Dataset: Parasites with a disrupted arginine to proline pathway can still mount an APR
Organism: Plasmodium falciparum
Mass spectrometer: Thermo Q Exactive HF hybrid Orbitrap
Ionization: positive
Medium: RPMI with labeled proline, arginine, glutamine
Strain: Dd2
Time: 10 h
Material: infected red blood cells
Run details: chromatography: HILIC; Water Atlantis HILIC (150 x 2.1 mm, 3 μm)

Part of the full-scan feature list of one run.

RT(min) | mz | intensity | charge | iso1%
5.39 | 527.402 | 6.0e5 | - | -
5.39 | 128.071 | 5.3e5 | - | -
5.39 | 275.160 | 4.7e5 | 1 | 14
5.39 | 102.128 | 5.4e5 | - | -
5.41 | 527.904 | 4.3e5 | 1 | 7
5.41 | 158.027 | 1.9e6 | - | -
5.42 | 141.000 | 7.5e5 | - | -
5.42 | 80.948 | 4.0e5 | - | -
5.42 | 100.075 | 3.0e6 | - | -
5.42 | 196.169 | 2.9e6 | - | -
5.42 | 250.987 | 1.9e6 | 1 | 3
5.43 | 102.128 | 5.7e5 | - | -
5.43 | 265.003 | 4.7e5 | - | -
5.43 | 172.133 | 9.8e5 | 1 | 12
5.43 | 165.113 | 5.5e5 | - | -
5.43 | 236.114 | 5.5e5 | - | -
5.43 | 190.050 | 5.4e5 | 1 | 11
5.44 | 118.065 | 8.0e5 | - | -
5.44 | 100.076 | 2.7e6 | - | -
5.44 | 158.027 | 1.9e6 | - | -
5.45 | 296.045 | 6.7e5 | 1 | 6
5.46 | 216.085 | 1.1e6 | - | -
5.46 | 74.096 | 9.7e5 | 1 | 6
5.47 | 284.098 | 9.7e5 | - | -
5.47 | 229.118 | 4.9e5 | 1 | 9
5.50 | 100.075 | 2.8e6 | - | -
5.51 | 198.185 | 4.0e6 | - | -
5.51 | 124.087 | 4.1e6 | - | -
5.52 | 205.068 | 1.8e6 | 1 | 7
5.52 | 152.056 | 3.3e6 | 1 | 6
5.52 | 196.097 | 5.4e5 | 1 | 10
5.53 | 100.075 | 2.9e6 | - | -
5.53 | 158.027 | 2.1e6 | 1 | 7
5.53 | 183.086 | 6.7e5 | - | -
5.53 | 549.415 | 6.3e5 | 2 | 64
5.54 | 100.076 | 2.8e6 | - | -
5.54 | 137.046 | 4.9e5 | - | -
5.54 | 197.173 | 4.0e5 | - | -
5.55 | 124.087 | 4.0e6 | - | -
5.55 | 776.557 | 2.0e6 | 1 | 44
5.55 | 774.541 | 7.5e5 | 1 | 48
5.56 | 780.588 | 2.2e6 | 1 | 51
5.56 | 778.573 | 2.1e6 | 1 | 50
5.56 | 750.541 | 3.1e6 | 1 | 50
5.56 | 196.169 | 3.0e6 | - | -
5.56 | 100.075 | 2.8e6 | - | -
5.56 | 748.525 | 1.1e6 | 1 | 45
5.57 | 158.027 | 1.9e6 | - | -
5.57 | 141.000 | 7.1e5 | - | -
5.57 | 199.189 | 4.4e5 | - | -
5.58 | 174.038 | 6.2e5 | - | -
5.58 | 205.068 | 6.2e5 | - | -
5.59 | 100.075 | 2.7e6 | - | -
5.59 | 74.096 | 7.3e5 | - | -
5.60 | 724.526 | 3.5e6 | 1 | 48
5.60 | 790.536 | 9.0e5 | 1 | 48
5.60 | 196.169 | 2.8e6 | - | -
5.60 | 792.552 | 1.8e6 | 1 | 44
5.60 | 794.568 | 1.7e6 | 1 | 43
5.60 | 327.200 | 1.4e6 | 1 | 14
5.60 | 174.038 | 1.2e6 | - | -
5.60 | 90.090 | 4.0e5 | - | -
5.61 | 195.087 | 8.5e5 | - | -
5.61 | 186.221 | 5.2e5 | - | -
5.61 | 198.185 | 4.0e6 | - | -
5.62 | 764.520 | 2.7e6 | 1 | 52
5.62 | 90.089 | 1.3e6 | - | -
5.63 | 124.087 | 3.3e6 | - | -
5.63 | 118.065 | 7.4e5 | - | -
5.63 | 326.377 | 6.3e5 | 1 | 22
5.64 | 90.089 | 2.9e6 | - | -
5.64 | 83.081 | 2.2e6 | - | -
5.64 | 754.572 | 5.7e5 | - | -
5.64 | 762.504 | 4.2e5 | - | -
5.64 | 738.505 | 3.4e6 | - | -
5.64 | 91.053 | 1.8e6 | - | -
5.65 | 332.339 | 2.2e6 | - | -
5.65 | 361.349 | 8.6e5 | - | -
5.66 | 739.508 | 1.7e6 | - | -
5.66 | 702.541 | 5.6e5 | - | -
5.66 | 196.169 | 2.7e6 | - | -
5.66 | 205.068 | 1.4e6 | - | -
5.66 | 571.427 | 7.3e5 | - | -
5.66 | 363.371 | 1.9e6 | - | -
5.67 | 746.569 | 3.3e6 | 1 | 47
5.67 | 136.062 | 9.7e5 | - | -
5.67 | 571.929 | 5.7e5 | - | -
5.68 | 90.341 | 1.2e6 | - | -
5.68 | 394.322 | 9.0e5 | - | -
5.68 | 298.346 | 7.7e5 | - | -
5.69 | 743.540 | 2.5e6 | - | -
5.69 | 90.340 | 1.9e6 | - | -
5.69 | 748.573 | 4.8e5 | - | -
5.69 | 361.378 | 1.3e6 | - | -
5.69 | 362.362 | 8.1e5 | - | -
5.69 | 86.479 | 4.6e5 | - | -
5.70 | 732.552 | 7.2e5 | 1 | 54
5.70 | 730.536 | 5.7e5 | 1 | 74
5.70 | 366.291 | 2.6e6 | - | -
5.70 | 368.288 | 8.4e5 | - | -
5.70 | 361.359 | 2.7e6 | - | -
5.70 | 135.104 | 6.7e5 | - | -
5.71 | 304.295 | 1.2e6 | - | -
5.71 | 79.836 | 5.8e5 | - | -
5.71 | 577.517 | 4.3e5 | - | -
5.71 | 714.505 | 3.9e6 | - | -
5.71 | 393.310 | 5.1e5 | - | -
5.72 | 699.629 | 6.0e5 | - | -
5.72 | 134.096 | 1.7e6 | - | -
5.72 | 367.294 | 8.0e5 | - | -
5.72 | 700.633 | 5.1e5 | - | -
5.73 | 83.332 | 3.7e6 | - | -
5.73 | 333.321 | 3.0e6 | - | -
5.73 | 83.333 | 2.6e6 | - | -
5.73 | 715.508 | 2.0e6 | - | -
5.73 | 691.508 | 1.6e6 | - | -
5.73 | 240.268 | 8.3e5 | - | -
5.73 | 346.346 | 6.2e5 | - | -
5.73 | 92.056 | 5.0e5 | - | -
5.73 | 83.583 | 5.0e5 | - | -
5.73 | 709.658 | 4.3e5 | - | -
5.73 | 702.504 | 4.2e5 | - | -
5.73 | 83.583 | 4.1e5 | - | -
5.74 | 334.053 | 8.7e5 | - | -
5.74 | 134.095 | 7.4e5 | - | -
5.74 | 688.489 | 9.6e5 | - | -
5.74 | 330.620 | 8.3e5 | - | -
5.74 | 671.599 | 4.1e5 | - | -
5.75 | 690.505 | 3.9e6 | - | -
5.75 | 304.289 | 1.7e6 | - | -
5.75 | 704.520 | 1.1e6 | 1 | 53
5.75 | 686.473 | 5.4e5 | - | -
5.75 | 332.294 | 1.8e6 | 1 | 32
5.75 | 332.352 | 1.5e6 | - | -
5.75 | 358.346 | 7.7e5 | - | -
5.75 | 135.104 | 7.0e5 | - | -
5.76 | 158.027 | 2.1e6 | - | -
5.76 | 141.000 | 9.7e5 | - | -
5.76 | 305.296 | 1.6e6 | - | -
5.76 | 332.302 | 1.2e6 | - | -
5.76 | 339.288 | 7.9e5 | - | -
5.77 | 338.259 | 1.4e6 | 1 | 26
5.77 | 212.237 | 5.4e5 | - | -
5.77 | 76.074 | 3.2e6 | - | -
5.77 | 76.324 | 9.0e5 | - | -
5.77 | 662.474 | 6.9e5 | - | -
5.78 | 305.297 | 2.1e6 | 1 | 21
5.78 | 216.085 | 1.2e6 | - | -
5.78 | 616.175 | 7.2e5 | - | -
5.79 | 789.545 | 8.9e5 | - | -
5.79 | 100.075 | 2.5e6 | - | -
5.79 | 305.291 | 6.5e5 | - | -
5.80 | 786.526 | 7.0e5 | - | -
5.80 | 788.541 | 1.6e6 | - | -
5.80 | 76.325 | 8.0e5 | - | -
5.80 | 76.074 | 3.5e6 | - | -
5.80 | 304.288 | 3.2e6 | - | -
5.81 | 593.441 | 7.5e5 | 2 | 86
5.81 | 330.315 | 2.7e6 | 1 | 21
5.81 | 304.311 | 1.7e6 | - | -
5.81 | 304.313 | 8.8e5 | - | -
5.81 | 768.551 | 4.7e5 | - | -
5.81 | 766.535 | 4.2e5 | 1 | 48
5.82 | 196.169 | 3.0e6 | 1 | 16
5.82 | 100.075 | 2.7e6 | - | -
5.82 | 209.102 | 4.6e5 | - | -
5.82 | 124.087 | 3.2e6 | - | -
5.82 | 250.987 | 4.3e5 | - | -
5.83 | 158.027 | 1.9e6 | - | -
5.83 | 299.161 | 2.6e6 | 1 | 12
5.83 | 276.268 | 8.3e5 | - | -
5.83 | 733.556 | 5.9e5 | - | -
5.84 | 302.283 | 7.8e5 | 1 | 30
5.84 | 732.552 | 1.0e6 | - | -
5.84 | 374.362 | 5.7e5 | - | -
5.85 | 300.289 | 3.5e6 | - | -
5.85 | 195.087 | 8.8e5 | - | -
5.86 | 124.087 | 2.9e6 | - | -
5.86 | 301.292 | 6.9e5 | - | -
5.86 | 231.083 | 5.5e5 | - | -
5.87 | 196.169 | 3.3e6 | - | -
5.87 | 215.093 | 2.9e6 | - | -
5.87 | 376.320 | 6.0e5 | 1 | 29
5.87 | 270.315 | 4.9e5 | - | -
5.88 | 258.278 | 1.7e6 | - | -
5.88 | 74.096 | 9.8e5 | - | -
5.89 | 228.268 | 9.5e5 | 1 | 16
5.89 | 371.226 | 4.8e5 | - | -
5.89 | 358.367 | 3.4e6 | - | -
5.89 | 340.393 | 1.1e6 | - | -
5.89 | 102.128 | 6.8e5 | - | -
5.89 | 348.316 | 5.3e5 | - | -
5.91 | 124.087 | 3.0e6 | - | -
5.91 | 359.370 | 7.5e5 | - | -
5.91 | 330.299 | 7.3e5 | 1 | 21
5.92 | 196.169 | 3.3e6 | - | -
5.92 | 100.075 | 3.1e6 | - | -
5.92 | 317.323 | 1.1e6 | 1 | 10
5.93 | 196.169 | 3.1e6 | - | -
5.93 | 615.453 | 5.9e5 | - | -
5.95 | 312.362 | 2.2e6 | 1 | 23
5.95 | 242.284 | 1.4e6 | - | -
5.95 | 388.320 | 9.1e5 | - | -
5.95 | 330.336 | 8.8e5 | 1 | 23
5.95 | 172.133 | 7.6e5 | - | -
5.95 | 102.128 | 6.7e5 | - | -
5.95 | 200.237 | 6.1e5 | 1 | 14
5.96 | 74.096 | 8.5e5 | - | -
5.96 | 634.406 | 7.3e5 | 1 | 33
5.96 | 636.422 | 4.0e5 | 1 | 32
5.96 | 302.305 | 2.6e6 | 1 | 22
5.96 | 158.027 | 1.9e6 | - | -
5.96 | 141.000 | 7.6e5 | - | -
5.97 | 202.216 | 8.8e5 | 1 | 13
5.97 | 79.568 | 4.1e5 | - | -
5.97 | 130.159 | 3.2e6 | - | -
5.97 | 187.225 | 2.1e6 | - | -
5.97 | 279.093 | 1.1e6 | - | -
5.98 | 124.087 | 3.0e6 | - | -
5.99 | 198.185 | 3.8e6 | 1 | 14
6.00 | 214.253 | 7.2e5 | - | -
6.01 | 284.330 | 3.3e6 | 1 | 18
6.01 | 608.391 | 1.4e6 | 1 | 31
6.01 | 199.188 | 6.5e5 | - | -
6.01 | 100.075 | 2.9e6 | - | -
6.02 | 158.027 | 1.7e6 | - | -
6.02 | 74.096 | 8.7e5 | - | -
6.03 | 196.169 | 3.0e6 | - | -
6.03 | 272.294 | 2.9e6 | - | -
6.03 | 244.263 | 1.6e6 | 1 | 16
6.03 | 231.251 | 1.2e6 | 1 | 6
6.03 | 195.087 | 9.5e5 | - | -
6.03 | 231.170 | 6.1e5 | - | -
6.03 | 153.077 | 4.3e5 | - | -
6.03 | 402.357 | 4.0e5 | 1 | 30
6.03 | 637.969 | 4.0e5 | 2 | 50
6.04 | 272.294 | 2.8e6 | 1 | 19
6.04 | 74.096 | 8.7e5 | - | -
6.04 | 637.467 | 5.3e5 | - | -
6.06 | 124.087 | 2.6e6 | - | -
6.06 | 361.292 | 1.5e6 | 1 | 10
6.07 | 196.169 | 3.0e6 | - | -
6.07 | 558.318 | 1.7e6 | 1 | 30
6.07 | 217.154 | 1.2e6 | 1 | 14
6.07 | 768.549 | 4.9e5 | 1 | 39
6.07 | 746.568 | 4.8e5 | 1 | 49
6.08 | 158.027 | 2.3e6 | 1 | 7
6.08 | 216.085 | 1.1e6 | 1 | 13
6.08 | 141.000 | 7.6e5 | - | -
6.08 | 112.050 | 3.7e6 | 1 | 5
6.09 | 196.169 | 3.1e6 | - | -
6.09 | 100.075 | 3.0e6 | - | -
6.09 | 256.299 | 7.9e5 | 1 | 18
6.09 | 118.065 | 7.2e5 | - | -
6.09 | 244.092 | 2.7e6 | 1 | 9
6.09 | 487.177 | 1.0e6 | 1 | 19
6.09 | 80.072 | 4.7e5 | - | -
6.10 | 158.027 | 1.6e6 | - | -
6.10 | 390.336 | 1.4e6 | 1 | 27
6.10 | 556.302 | 8.5e5 | 1 | 38
6.10 | 554.286 | 6.2e5 | - | -
6.11 | 112.050 | 2.9e6 | - | -
6.11 | 266.074 | 2.8e6 | 1 | 10
6.11 | 203.139 | 5.3e5 | - | -
6.11 | 187.144 | 4.4e5 | - | -
6.11 | 276.231 | 9.0e5 | 1 | 20
6.12 | 530.287 | 3.9e6 | 1 | 29
6.12 | 74.096 | 9.7e5 | - | -
6.12 | 124.087 | 2.6e6 | - | -
6.12 | 290.247 | 9.5e5 | 1 | 21
6.12 | 392.278 | 8.8e5 | 1 | 31
6.12 | 308.249 | 8.7e5 | 1 | 8
6.12 | 195.087 | 8.4e5 | - | -
6.12 | 102.128 | 6.4e5 | - | -
6.13 | 203.139 | 9.4e5 | - | -
6.14 | 508.302 | 9.8e5 | 1 | 28
6.14 | 328.320 | 5.7e5 | 1 | 25
6.15 | 376.283 | 1.5e6 | - | -
6.15 | 336.252 | 7.3e5 | 1 | 20
6.16 | 196.169 | 3.3e6 | - | -
6.16 | 203.139 | 2.0e6 | - | -
6.16 | 336.289 | 9.6e5 | 1 | 25
6.16 | 659.480 | 4.1e5 | 2 | 105
6.16 | 158.027 | 1.7e6 | - | -
6.17 | 203.139 | 2.0e6 | - | -
6.17 | 228.268 | 4.2e5 | 1 | 15
6.19 | 272.258 | 2.4e6 | 1 | 18
6.19 | 365.104 | 2.1e6 | - | -
6.19 | 392.315 | 5.1e5 | 1 | 28
6.19 | 228.097 | 5.4e5 | 1 | 10
6.20 | 196.169 | 3.2e6 | - | -
6.20 | 363.308 | 2.4e6 | - | -
6.20 | 455.187 | 7.9e5 | - | -
6.20 | 250.079 | 7.5e5 | 1 | 10
6.21 | 158.027 | 1.8e6 | - | -
6.21 | 74.096 | 9.0e5 | - | -
6.23 | 196.169 | 3.0e6 | - | -
6.23 | 362.268 | 2.3e6 | 1 | 24
6.23 | 124.087 | 2.4e6 | - | -
6.23 | 262.216 | 1.2e6 | - | -
6.23 | 322.237 | 1.1e6 | - | -
6.23 | 392.351 | 8.1e5 | - | -
6.23 | 300.289 | 6.7e5 | 1 | 21
6.23 | 73.055 | 5.5e5 | - | -
6.23 | 73.056 | 4.0e5 | - | -
6.24 | 144.982 | 2.5e6 | - | -
6.24 | 74.096 | 9.6e5 | - | -
6.25 | 195.087 | 9.2e5 | - | -
6.25 | 118.065 | 6.3e5 | - | -
6.26 | 127.073 | 2.0e6 | - | -
6.27 | 144.982 | 3.4e6 | 1 | 5
6.27 | 369.383 | 1.5e6 | 1 | 29
6.27 | 102.128 | 6.8e5 | - | -
6.27 | 274.237 | 6.2e5 | 1 | 15
6.28 | 378.299 | 2.0e6 | 1 | 25
6.28 | 197.173 | 4.1e5 | - | -
6.28 | 144.982 | 3.1e6 | - | -
6.29 | 274.273 | 2.9e6 | 1 | 17
6.30 | 124.087 | 2.4e6 | - | -
6.30 | 74.096 | 9.4e5 | - | -
6.30 | 216.085 | 9.0e5 | - | -
6.30 | 102.128 | 6.8e5 | - | -
6.31 | 158.027 | 1.5e6 | - | -
6.31 | 74.096 | 9.2e5 | - | -
6.31 | 102.128 | 7.0e5 | - | -
6.32 | 130.159 | 2.7e6 | - | -
6.32 | 195.087 | 8.5e5 | - | -
6.32 | 348.252 | 3.9e6 | 1 | 23
6.32 | 196.169 | 3.0e6 | - | -
6.32 | 235.180 | 1.6e6 | 1 | 15
6.32 | 146.980 | 1.1e6 | - | -
6.32 | 364.247 | 8.5e5 | 1 | 24
6.32 | 278.247 | 6.9e5 | 1 | 20
6.32 | 170.081 | 6.3e5 | 1 | 12
6.33 | 114.066 | 9.6e5 | - | -
6.33 | 102.128 | 7.7e5 | - | -
6.33 | 374.268 | 6.6e5 | - | -
6.35 | 308.221 | 1.3e6 | 1 | 19
6.35 | 286.273 | 5.7e5 | - | -
6.35 | 124.087 | 2.2e6 | - | -
6.35 | 260.221 | 1.2e6 | 1 | 15
6.36 | 336.252 | 1.6e6 | - | -
6.36 | 248.200 | 1.5e6 | 1 | 17
6.36 | 146.980 | 8.2e5 | - | -
6.36 | 502.292 | 5.5e5 | 1 | 28
6.36 | 192.175 | 4.9e5 | 1 | 15
6.36 | 158.027 | 1.8e6 | - | -
6.36 | 216.085 | 9.0e5 | - | -
6.36 | 118.065 | 6.5e5 | - | -
6.36 | 141.000 | 6.2e5 | - | -
6.37 | 127.073 | 3.2e6 | - | -
6.37 | 100.075 | 3.1e6 | - | -
6.37 | 196.169 | 2.9e6 | - | -
6.37 | 244.227 | 2.5e6 | 1 | 15
6.37 | 114.066 | 2.3e6 | - | -
6.37 | 124.087 | 2.2e6 | - | -
6.37 | 130.159 | 2.0e6 | - | -
6.37 | 262.216 | 1.2e6 | - | -
6.38 | 476.306 | 3.0e6 | 1 | 20
6.38 | 364.284 | 2.6e6 | 1 | 26
6.38 | 453.343 | 1.3e6 | - | -
6.38 | 102.128 | 8.0e5 | - | -
6.38 | 91.054 | 7.5e5 | 1 | 8
6.39 | 196.169 | 3.2e6 | - | -
6.39 | 130.159 | 1.9e6 | - | -
6.39 | 236.114 | 9.2e5 | 1 | 13
6.39 | 146.980 | 7.4e5 | - | -
6.40 | 114.066 | 1.3e6 | - | -
6.40 | 195.087 | 9.2e5 | - | -
6.40 | 102.128 | 8.2e5 | - | -
6.40 | 143.118 | 5.8e5 | - | -
6.40 | 170.081 | 4.8e5 | - | -
6.40 | 74.096 | 9.8e5 | - | -
6.40 | 251.175 | 5.1e5 | 1 | 15
6.42 | 216.085 | 9.6e5 | - | -
6.42 | 141.000 | 5.8e5 | - | -
6.43 | 124.087 | 2.2e6 | - | -
6.44 | 144.982 | 1.5e6 | - | -
6.44 | 102.128 | 8.4e5 | - | -
6.44 | 227.086 | 4.0e5 | - | -
6.45 | 130.159 | 1.6e6 | - | -
6.45 | 74.096 | 1.1e6 | - | -
6.45 | 143.118 | 9.0e5 | - | -
6.45 | 124.087 | 2.3e6 | - | -
6.45 | 264.231 | 9.6e5 | 1 | 19
6.46 | 100.075 | 2.8e6 | - | -
6.46 | 203.052 | 6.9e5 | - | -
6.48 | 246.206 | 1.7e6 | 1 | 14
6.48 | 322.237 | 1.9e6 | 1 | 21
6.48 | 335.240 | 8.6e5 | 1 | 10
6.48 | 102.128 | 8.3e5 | - | -
6.49 | 195.087 | 7.8e5 | - | -
6.49 | 293.083 | 4.9e5 | 1 | 12
6.49 | 158.027 | 1.5e6 | - | -
6.49 | 101.071 | 4.9e5 | - | -
6.51 | 124.087 | 2.8e6 | - | -
6.51 | 100.075 | 2.8e6 | - | -
6.51 | 130.159 | 1.3e6 | - | -
6.51 | 199.189 | 5.1e5 | - | -
6.52 | 246.242 | 2.6e6 | 1 | 15
